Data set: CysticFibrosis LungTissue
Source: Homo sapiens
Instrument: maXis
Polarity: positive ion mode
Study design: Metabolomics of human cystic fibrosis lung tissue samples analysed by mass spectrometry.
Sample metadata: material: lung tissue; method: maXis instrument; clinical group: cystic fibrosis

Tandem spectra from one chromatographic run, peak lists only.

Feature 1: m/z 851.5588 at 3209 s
strong (>30%): 851.5670
medium (5-30%): 146.9824 459.1396 577.5177 599.5085 600.5034 723.4689 723.5034 782.5548 783.5827 786.5684 788.4715 788.9710 818.0085 847.5065 848.5356 849.4704
weak (<5%): 147.9855 187.1253 189.1348 247.2428 455.1428 456.1269 457.1172 577.4841 715.4606 724.4880 808.0098 819.0495 847.0367 849.5306

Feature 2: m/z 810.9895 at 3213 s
strong (>30%): 150.1280
medium (5-30%): 134.0975 135.1043 151.1323 184.0769 625.5124 749.5130 807.5586 808.5637 810.9894
weak (<5%): 146.9800 147.0882 149.1121 152.1348 185.0752 513.3098 562.8180 603.5225 623.2213 626.5190 683.4692 744.4822 744.9568 746.5120 773.5078 773.9834 808.4260 808.9761

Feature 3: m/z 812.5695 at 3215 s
strong (>30%): 150.1290
medium (5-30%): 135.1043 146.9816 151.1348 184.0765 207.9907 362.9249 634.5453 746.5121 808.5491 808.5844 809.5580 810.4977 810.5822 810.6193 810.9985 812.5728
weak (<5%): 134.0955 147.9828 185.0751 270.2094 322.7324 614.9293 626.5685 628.5359 672.4566 723.4828 806.8892 808.9959 809.6096 810.8116

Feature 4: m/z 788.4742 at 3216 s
strong (>30%): 184.0732 788.4797
medium (5-30%): 120.9642 146.9808 164.0050 185.0800 585.5410 599.4986 604.5391 605.5550 607.4855 608.5287 627.5366 649.5118 722.9445 723.4313 723.4666 726.4809 731.4869 732.1561 732.5229 733.4960 747.5063 782.5637 784.5656 784.9346 785.5061 785.5866 786.4890 786.6071 786.9378
weak (<5%): 122.0966 579.5210 603.5281 722.5504 768.1620

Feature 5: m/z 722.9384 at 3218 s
strong (>30%): 685.4374 722.9457
medium (5-30%): 150.1276 164.0093 184.0744 361.2762 364.2709 484.2700 577.5216 578.5289 686.4445 686.9373 688.9377 689.4503 720.4282 720.5894 720.8196 721.4323
weak (<5%): 359.2730

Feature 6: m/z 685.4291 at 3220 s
strong (>30%): 685.4345
weak (<5%): 150.0911 226.9473 548.8207 615.4888 656.4000 660.4316 682.4168 683.2424 683.4346

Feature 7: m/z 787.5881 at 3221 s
strong (>30%): 184.0754
medium (5-30%): 122.0962 125.1081 130.1525 146.9827 164.0053 185.0792 186.0780 227.1974 240.2338 457.7767 649.5143 722.5591 731.5028 752.0010 783.5623 784.5810 785.5067 787.5884
weak (<5%): 245.1072 524.3776 601.5078 602.5223 603.5392 605.5551 650.5436 697.5200 723.5402 732.5079 749.4864 751.4886 754.4728 775.5723 782.5952 784.1465 785.1852

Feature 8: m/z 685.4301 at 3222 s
strong (>30%): 685.4371
weak (<5%): 411.3224 565.5985 615.4882 616.5344 637.2073 650.8327 651.8069 656.4205 681.4175 683.2356 683.3976 683.5519

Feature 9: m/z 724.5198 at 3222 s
strong (>30%): 685.4313 686.4424 722.4432 722.5567 722.9435
medium (5-30%): 121.0995 146.9840 164.0130 184.0830 279.2687 359.2733 392.2904 434.8155 499.1188 523.4807 687.4405 721.5081 722.1484 724.5228

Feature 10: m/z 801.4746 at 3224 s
strong (>30%): 136.1138 146.9835 164.0060 184.0737 185.9932 313.2693 599.5056 621.4878 622.4702 622.4985 745.4871 757.5690 758.4996 766.4734 766.9644 767.5025 767.9404 798.5223 798.6036 798.6647 799.5931 801.4848
medium (5-30%): 137.1169 307.3040 489.2448 623.4984 669.4602 746.4730 767.2914 767.4434 768.4737 797.5836

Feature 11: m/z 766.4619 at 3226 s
strong (>30%): 184.0737 763.5190 764.5223 766.4669
medium (5-30%): 91.0566 124.9996 146.9823 164.0107 184.1152 185.0846 226.9474 341.3042 342.2981 457.2139 467.4044 489.3835 491.4062 519.4440 561.3159 575.5035 604.5519 606.5302 627.5328 628.5406 638.4559 697.4935 697.5277 698.0634 700.4277 703.8413 729.5213 762.4953 762.5739
weak (<5%): 267.2670 698.5497 722.9301

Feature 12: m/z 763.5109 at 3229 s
strong (>30%): 184.0732 760.5828 763.5151
medium (5-30%): 120.9652 164.0069 185.0741 341.3150 424.9027 479.3098 577.6569 627.5388 760.2830 760.4662 761.5829
weak (<5%): 125.0023 135.0028 514.4423 627.5046 728.5011 761.4713
